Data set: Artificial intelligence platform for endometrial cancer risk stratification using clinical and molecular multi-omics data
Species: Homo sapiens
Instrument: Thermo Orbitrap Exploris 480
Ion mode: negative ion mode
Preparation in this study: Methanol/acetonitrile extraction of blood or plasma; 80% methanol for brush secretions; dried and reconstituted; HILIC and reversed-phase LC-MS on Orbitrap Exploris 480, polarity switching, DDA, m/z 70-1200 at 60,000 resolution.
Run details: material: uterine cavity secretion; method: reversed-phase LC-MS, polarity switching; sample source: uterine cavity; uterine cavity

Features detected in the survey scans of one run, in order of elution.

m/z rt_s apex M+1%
479.336 518 1.1e6 -
936.604 518 9.7e5 49
486.299 518 9.5e5 -
909.592 518 9.1e5 -
650.403 518 6.4e5 -
475.236 518 4.0e5 -
103.738 518 3.8e5 -
721.386 518 3.7e5 -
790.561 519 3.1e6 52
481.353 519 1.8e6 38
319.264 519 1.7e6 -
431.210 519 5.3e5 -
93.622 519 4.6e5 -
243.196 519 4.2e6 13
506.289 519 2.6e6 30
655.422 519 7.9e5 53
680.414 519 4.0e5 -
375.275 520 4.4e6 29
563.271 520 2.5e6 21
560.296 520 1.9e6 26
578.219 520 1.7e6 39
865.565 520 1.6e6 -
875.594 520 1.5e6 51
74.025 520 1.3e6 -
828.575 520 1.3e6 -
464.346 520 1.2e6 -
263.201 520 9.1e5 -
892.578 520 9.1e5 -
546.281 520 6.5e5 -
609.352 520 6.2e5 -
98.847 520 4.8e5 -
695.311 521 4.0e6 36
606.377 521 2.9e6 27
532.340 521 2.2e6 36
461.327 521 1.5e6 31
419.353 521 5.1e5 -
537.416 521 9.7e5 -
463.237 521 8.9e5 28
467.214 521 7.4e5 -
432.275 521 7.2e5 -
676.419 521 5.3e5 -
826.558 521 4.8e5 -
716.523 522 1.6e6 46
821.540 522 1.5e6 43
831.568 522 1.5e6 44
407.280 522 1.1e6 -
848.553 522 6.7e5 76
660.387 522 4.9e5 -
776.549 522 4.6e5 -
116.921 523 1.8e6 12
541.326 523 1.0e6 -
524.336 523 8.6e5 -
89.024 523 2.9e6 -
480.310 523 1.8e6 26
321.243 523 1.7e6 19
305.197 523 1.5e6 -
664.419 523 1.1e6 34
325.217 523 8.2e5 -
379.358 523 4.7e5 -
841.578 524 2.2e6 -
787.541 524 1.5e6 46
777.513 524 1.3e6 39
89.063 524 6.5e5 -
804.527 524 5.3e5 -
89.174 524 4.4e5 -
377.269 525 1.2e6 -
484.373 525 9.7e5 -
413.306 525 9.2e5 32
457.353 525 8.6e5 -
82.505 525 7.5e5 -
898.578 525 6.3e5 -
526.351 525 5.8e5 -
568.362 525 2.9e6 33
353.270 525 1.1e6 -
543.341 525 8.5e5 34
90.843 525 8.1e5 -
764.544 525 5.1e5 -
494.325 526 2.6e6 31
481.236 526 2.5e6 21
275.202 526 2.1e6 -
295.228 526 2.0e6 20
733.487 526 1.5e6 38
341.269 526 1.5e6 -
490.330 526 1.2e6 -
345.280 526 1.1e6 -
447.312 526 1.1e6 29
564.367 526 9.0e5 -
84.171 526 6.0e5 -
231.212 526 5.2e5 -
538.309 526 4.9e5 69
498.354 526 4.7e5 -
690.433 526 4.4e5 -
126.905 527 1.3e6 -
590.249 527 3.9e5 -
257.227 527 1.4e6 -
1058.778 527 7.4e5 65
383.220 527 6.5e5 -
319.228 527 6.2e5 -
334.206 527 4.2e5 -
257.212 528 1.9e6 26
449.327 528 1.2e6 41
576.329 528 8.2e5 -
699.489 528 7.8e5 -
527.395 528 7.4e5 -
187.097 528 5.8e5 -
487.342 528 5.4e5 -
552.366 528 3.9e5 -
492.346 529 4.0e6 34
566.382 529 3.7e6 31
233.191 529 2.1e6 13
521.261 529 1.6e6 -
1193.843 529 1.6e6 73
314.216 529 1.5e6 -
689.460 529 1.1e6 28
544.305 529 9.4e5 -
493.299 529 5.8e5 -
413.290 529 5.6e5 -
365.164 529 4.6e5 -
620.393 529 4.6e5 -
321.174 529 4.2e5 -
351.254 529 4.1e5 -
536.208 529 2.7e6 25
90.732 529 1.6e6 -
518.286 529 1.2e6 -
507.369 529 1.1e6 28
740.523 529 7.3e5 -
323.169 529 7.2e5 -
468.377 529 5.3e5 -
311.295 529 4.9e5 -
336.254 529 4.8e5 -
820.552 530 3.4e6 -
299.259 530 1.3e6 -
640.311 530 8.9e5 -
531.369 530 7.4e5 -
425.327 530 7.2e5 -
745.548 530 4.8e5 -
494.252 530 4.6e5 -
192.023 530 4.0e5 -
438.300 531 3.5e6 23
466.293 531 3.5e6 31
321.243 531 1.1e6 -
645.434 531 8.7e5 -
393.231 531 8.0e5 -
406.263 531 6.7e5 -
248.960 531 4.0e5 -
358.296 531 2.0e6 -
279.163 531 1.4e6 -
1068.729 531 1.4e6 -
455.337 531 1.1e6 -
240.197 531 8.9e5 -
708.445 531 4.1e5 -
1034.778 532 3.4e6 56
483.369 532 3.1e6 -
417.301 532 2.3e6 -
359.220 532 1.6e6 38
409.295 532 1.1e6 -
239.085 532 9.9e5 -
236.096 532 8.3e5 -
315.254 532 8.2e5 29
562.224 532 8.1e5 -
100.040 532 7.1e5 -
774.542 532 7.0e5 -
832.513 532 6.7e5 68
269.248 532 6.6e5 -
551.395 532 6.5e5 -
362.195 532 5.5e5 -
345.204 532 4.5e5 -
203.941 532 4.3e5 -
255.224 532 4.0e5 -
263.628 532 3.9e5 -
280.622 532 3.9e5 -
206.879 532 3.8e5 -
134.898 532 3.7e5 -
625.452 533 4.3e6 33
121.029 533 3.6e6 -
457.236 533 3.2e6 29
457.353 533 2.9e6 28
552.273 533 1.6e6 53
171.102 533 1.4e6 -
275.168 533 1.4e6 -
434.237 533 1.2e6 -
573.331 533 9.5e5 -
389.309 533 9.1e5 -
381.195 533 7.1e5 -
664.064 533 7.0e5 -
1060.793 533 6.2e5 -
601.409 533 6.0e5 -
367.285 533 5.2e5 -
453.359 533 4.5e5 -
617.357 533 4.3e5 -
491.374 533 2.6e6 32
792.527 533 1.9e6 71
347.259 533 1.3e6 -
363.184 533 1.1e6 -
183.012 533 9.5e5 -
1069.732 533 7.3e5 -
476.278 533 6.3e5 -
132.900 533 5.3e5 -
674.218 533 4.0e5 -
74.007 533 3.9e5 -
